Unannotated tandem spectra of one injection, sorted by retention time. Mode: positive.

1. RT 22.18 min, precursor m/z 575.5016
moz 319.2731 | height 100
moz 313.2960 | height 88
moz 263.2101 | height 68
moz 245.2566 | height 33
moz 239.2028 | height 30
moz 501.4555 | height 20
moz 339.2924 | height 14
moz 163.1538 | height 13
moz 149.1439 | height 12
moz 135.0967 | height 11
moz 175.1496 | height 10
moz 335.2422 | height 9
moz 301.2936 | height 9
moz 265.2312 | height 9
moz 483.4602 | height 8
moz 237.2189 | height 8
moz 161.1180 | height 8
moz 137.1262 | height 8

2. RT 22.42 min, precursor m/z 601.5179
moz 545.4508 | height 100
moz 527.4418 | height 80
moz 601.5148 | height 51
moz 319.2596 | height 36
moz 509.4384 | height 36
moz 263.2268 | height 32
moz 339.2777 | height 32
moz 583.4930 | height 32
moz 265.2459 | height 24
moz 337.2385 | height 15
moz 245.2121 | height 14
moz 503.4236 | height 11
moz 582.5452 | height 9
moz 247.2925 | height 8
moz 321.3433 | height 8
moz 433.3545 | height 7
moz 149.1023 | height 7
moz 163.1294 | height 6

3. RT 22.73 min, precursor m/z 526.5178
moz 526.5135 | height 100
moz 270.2667 | height 40
moz 283.2490 | height 34
moz 298.3040 | height 6
moz 255.2413 | height 4

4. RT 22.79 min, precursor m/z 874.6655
moz 814.6829 | height 100
moz 815.6358 | height 42
moz 184.0515 | height 27
moz 813.7597 | height 8
moz 526.3281 | height 7
moz 690.6433 | height 4

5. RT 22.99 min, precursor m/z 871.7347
moz 688.5020 | height 100
moz 812.6097 | height 50
moz 633.3547 | height 13
moz 813.6714 | height 12
moz 825.7065 | height 10
moz 687.5082 | height 9
moz 852.8822 | height 7
moz 853.9328 | height 6
moz 786.5600 | height 6
moz 811.8927 | height 6
moz 835.7104 | height 5
moz 670.5596 | height 3
moz 836.6553 | height 3

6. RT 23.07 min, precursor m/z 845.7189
moz 827.7137 | height 100
moz 184.0830 | height 48
moz 836.3603 | height 42
moz 607.5140 | height 40
moz 662.6035 | height 30
moz 815.8393 | height 24
moz 630.7406 | height 19
moz 786.4932 | height 18
moz 837.3148 | height 17
moz 816.7812 | height 17
moz 828.7280 | height 16
moz 530.5620 | height 15
moz 635.4648 | height 14
moz 631.7275 | height 14
moz 683.6689 | height 11
moz 465.3615 | height 10
moz 809.9039 | height 10
moz 460.3687 | height 10

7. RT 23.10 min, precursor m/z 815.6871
moz 183.9892 | height 100
moz 797.6624 | height 30
moz 185.0093 | height 27
moz 796.8306 | height 9
moz 186.0263 | height 7
moz 806.4473 | height 4
moz 604.6524 | height 3

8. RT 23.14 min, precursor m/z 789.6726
moz 184.0355 | height 100
moz 771.6522 | height 26
moz 185.0447 | height 25
moz 186.0426 | height 10

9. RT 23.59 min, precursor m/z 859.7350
moz 841.6294 | height 100
moz 475.3804 | height 69
moz 474.3848 | height 65
moz 823.7466 | height 32
moz 184.0295 | height 23
moz 621.4222 | height 23
moz 386.2561 | height 15
moz 676.5378 | height 15
moz 824.7574 | height 14
moz 385.2734 | height 13
moz 800.6227 | height 13
moz 469.4339 | height 9
moz 830.2610 | height 9
moz 620.6096 | height 7
moz 829.5159 | height 7
moz 801.6982 | height 7
moz 635.5051 | height 7
moz 413.3216 | height 6

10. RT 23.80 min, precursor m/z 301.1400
moz 282.2424 | height 100
moz 283.1076 | height 87
moz 284.2343 | height 38
moz 240.2574 | height 32
moz 241.1871 | height 28
moz 244.1731 | height 27
moz 269.2708 | height 23
moz 212.2686 | height 20
moz 173.0941 | height 19
moz 189.0388 | height 18
moz 273.1453 | height 17
moz 255.1668 | height 16
moz 96.0500 | height 14
moz 171.0238 | height 13
moz 264.2445 | height 13
moz 131.1701 | height 12
moz 207.0055 | height 11
moz 243.0103 | height 11

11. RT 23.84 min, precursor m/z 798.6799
moz 184.0733 | height 100
moz 185.0768 | height 10
moz 264.2683 | height 8
moz 124.9995 | height 5
moz 747.5094 | height 4

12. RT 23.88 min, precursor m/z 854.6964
moz 184.0430 | height 100
moz 794.6083 | height 20
moz 795.5670 | height 19
moz 185.0111 | height 3

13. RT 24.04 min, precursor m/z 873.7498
moz 635.5126 | height 100
moz 690.3607 | height 72
moz 855.8309 | height 58
moz 837.8442 | height 58
moz 838.6888 | height 50
moz 856.6160 | height 46
moz 814.6511 | height 45
moz 855.1281 | height 45
moz 844.4630 | height 36
moz 184.0541 | height 21
moz 815.6957 | height 18
moz 633.6360 | height 14
moz 864.2802 | height 14
moz 812.7494 | height 13
moz 839.7385 | height 11
moz 658.4321 | height 11
moz 590.6042 | height 10
moz 816.5543 | height 9

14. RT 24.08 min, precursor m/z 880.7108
moz 184.0271 | height 100
moz 696.6264 | height 11
moz 697.6024 | height 7
moz 820.5741 | height 5
moz 592.5083 | height 5
moz 821.5933 | height 4
moz 184.8954 | height 3

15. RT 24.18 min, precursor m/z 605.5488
moz 605.5457 | height 100
moz 586.5975 | height 98
moz 264.2888 | height 83
moz 265.2331 | height 75
moz 587.5836 | height 47
moz 341.3403 | height 28
moz 267.2366 | height 18
moz 247.2226 | height 16
moz 574.5545 | height 15
moz 321.2813 | height 10
moz 575.5867 | height 8
moz 282.2504 | height 8
moz 531.4964 | height 7
moz 340.3534 | height 6
moz 250.2243 | height 5
moz 135.1250 | height 5
moz 236.2628 | height 5
moz 149.1935 | height 4

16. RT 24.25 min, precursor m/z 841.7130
moz 184.0363 | height 100
moz 823.7648 | height 34
moz 781.6826 | height 30
moz 841.7191 | height 20
moz 812.4271 | height 10
moz 811.3961 | height 9
moz 782.6692 | height 9
moz 794.6104 | height 5
moz 780.7144 | height 3
moz 646.7067 | height 3
moz 517.7034 | height 3

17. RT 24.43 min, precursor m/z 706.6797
moz 580.3620 | height 100
moz 454.2220 | height 46
moz 453.2177 | height 30
moz 579.3583 | height 24
moz 327.0773 | height 17
moz 328.0810 | height 12

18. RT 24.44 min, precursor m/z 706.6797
moz 579.3123 | height 100
moz 580.3223 | height 97
moz 648.5527 | height 18
moz 630.5931 | height 14
moz 688.5331 | height 13
moz 453.1736 | height 12
moz 454.2276 | height 7
moz 467.4725 | height 6
moz 687.6208 | height 4

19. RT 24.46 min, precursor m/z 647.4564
moz 647.4587 | height 100
moz 441.2923 | height 15
moz 347.1774 | height 5
moz 442.2953 | height 4
moz 591.3963 | height 4
moz 385.2297 | height 2
moz 403.2400 | height 2
moz 592.4000 | height 1
moz 189.1639 | height 1
moz 147.1170 | height 1
moz 348.1806 | height 1
moz 291.1145 | height 1

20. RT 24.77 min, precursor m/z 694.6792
moz 676.6140 | height 100
moz 636.5874 | height 62
moz 618.5940 | height 36
moz 677.5389 | height 13
moz 658.5977 | height 8
moz 395.2913 | height 6
moz 675.4724 | height 5
moz 409.3816 | height 5
moz 589.5172 | height 5
moz 659.6266 | height 5
moz 507.4603 | height 4
moz 311.3423 | height 4

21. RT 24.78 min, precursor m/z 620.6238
moz 601.6010 | height 100
moz 602.5662 | height 100
moz 265.2704 | height 51
moz 264.2984 | height 49
moz 266.2346 | height 19
moz 589.6153 | height 14
moz 590.5806 | height 11
moz 251.2514 | height 11
moz 250.2458 | height 10
moz 283.2407 | height 8
moz 282.2449 | height 8
moz 355.3427 | height 5
moz 354.3590 | height 4
moz 284.2964 | height 4
moz 252.2355 | height 4

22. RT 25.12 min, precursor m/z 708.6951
moz 650.6046 | height 100
moz 632.6430 | height 88
moz 691.6162 | height 11
moz 411.4068 | height 10
moz 690.7776 | height 10
moz 663.5031 | height 7
moz 651.4419 | height 6
moz 690.0695 | height 6

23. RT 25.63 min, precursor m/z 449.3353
moz 291.1448 | height 100
moz 290.1243 | height 97
moz 141.1073 | height 87
moz 431.2793 | height 37
moz 85.0501 | height 36
moz 309.1814 | height 34
moz 308.2552 | height 30
moz 393.0978 | height 24
moz 289.2113 | height 24
moz 391.3211 | height 15
moz 432.4581 | height 11
moz 389.1791 | height 11
moz 319.1116 | height 11
moz 293.0858 | height 10
moz 150.0765 | height 9
moz 292.2843 | height 7
moz 288.2990 | height 7
moz 137.1358 | height 6

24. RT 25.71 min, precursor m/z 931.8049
moz 912.6639 | height 100
moz 913.6650 | height 96
moz 914.6561 | height 23
moz 797.5274 | height 8
moz 170.0323 | height 8
moz 254.9013 | height 7
moz 183.1261 | height 7
moz 345.3004 | height 7
moz 895.7549 | height 6
moz 416.1878 | height 6
moz 446.3154 | height 6
moz 488.3391 | height 6
moz 372.9018 | height 6
moz 562.4402 | height 6
moz 164.8262 | height 5
moz 134.8914 | height 5

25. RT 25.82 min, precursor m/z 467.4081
moz 155.1372 | height 100
moz 239.2762 | height 88
moz 183.1675 | height 60
moz 211.2407 | height 53
moz 109.0921 | height 50
moz 448.3265 | height 31
moz 137.0932 | height 27
moz 449.3167 | height 24
moz 312.2949 | height 12
moz 238.2754 | height 11
moz 221.2763 | height 10
moz 313.2996 | height 9
moz 165.1217 | height 8
moz 267.2783 | height 8
moz 127.0906 | height 8
moz 266.2355 | height 7
moz 237.2750 | height 7
moz 97.0975 | height 7

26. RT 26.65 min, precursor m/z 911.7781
moz 331.0558 | height 100
moz 770.1346 | height 79
moz 138.0630 | height 78
moz 338.1390 | height 77
moz 555.2509 | height 69
moz 101.0586 | height 60

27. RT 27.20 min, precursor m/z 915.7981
moz 611.5790 | height 100
moz 633.5596 | height 94
moz 647.4496 | height 69
moz 645.4235 | height 57
moz 635.4543 | height 48
moz 576.5280 | height 47
moz 659.5012 | height 35
moz 585.4689 | height 30
moz 898.8412 | height 30
moz 673.5120 | height 29
moz 575.5227 | height 24
moz 623.5764 | height 21
moz 897.8246 | height 20
moz 616.6031 | height 11
moz 628.5582 | height 10
moz 653.6566 | height 10
moz 609.5139 | height 9
moz 896.8574 | height 9

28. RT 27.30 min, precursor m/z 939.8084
moz 409.2610 | height 100
moz 296.3511 | height 89
moz 887.7241 | height 88
moz 589.5482 | height 84
moz 624.0911 | height 83
moz 493.5656 | height 80
moz 151.8543 | height 79
moz 453.2333 | height 78
moz 713.3433 | height 77
moz 934.5020 | height 74
moz 109.9240 | height 73
moz 264.8038 | height 73
moz 903.0144 | height 72
moz 377.7508 | height 71
moz 274.1388 | height 70
moz 639.0280 | height 70
moz 518.0554 | height 70
moz 91.0985 | height 68

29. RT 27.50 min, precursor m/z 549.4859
moz 549.4785 | height 100
moz 265.2222 | height 44
moz 237.2354 | height 36
moz 211.1989 | height 21
moz 239.2058 | height 20
moz 247.2643 | height 10
moz 135.0927 | height 10
moz 313.2845 | height 10
moz 219.2161 | height 9
moz 285.2212 | height 8
moz 123.0773 | height 8
moz 149.1100 | height 8
moz 137.0994 | height 7
moz 475.4781 | height 7
moz 321.2793 | height 7
moz 293.3006 | height 6
moz 121.1094 | height 6
moz 151.1626 | height 5

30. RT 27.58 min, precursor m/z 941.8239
moz 923.8650 | height 100
moz 941.8157 | height 65
moz 924.9413 | height 41
moz 652.6511 | height 18
moz 641.5970 | height 18
moz 881.8816 | height 17
moz 640.5797 | height 16
moz 653.6007 | height 16
moz 592.6028 | height 14
moz 593.5680 | height 11
moz 591.6233 | height 9
moz 880.8929 | height 9
moz 643.7092 | height 8
moz 590.5820 | height 7
moz 922.8162 | height 6
moz 589.6355 | height 6
moz 684.4680 | height 5
moz 619.7844 | height 5

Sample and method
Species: Homo sapiens
Extract: modified Folch chloroform/methanol
Material: plasma
Method: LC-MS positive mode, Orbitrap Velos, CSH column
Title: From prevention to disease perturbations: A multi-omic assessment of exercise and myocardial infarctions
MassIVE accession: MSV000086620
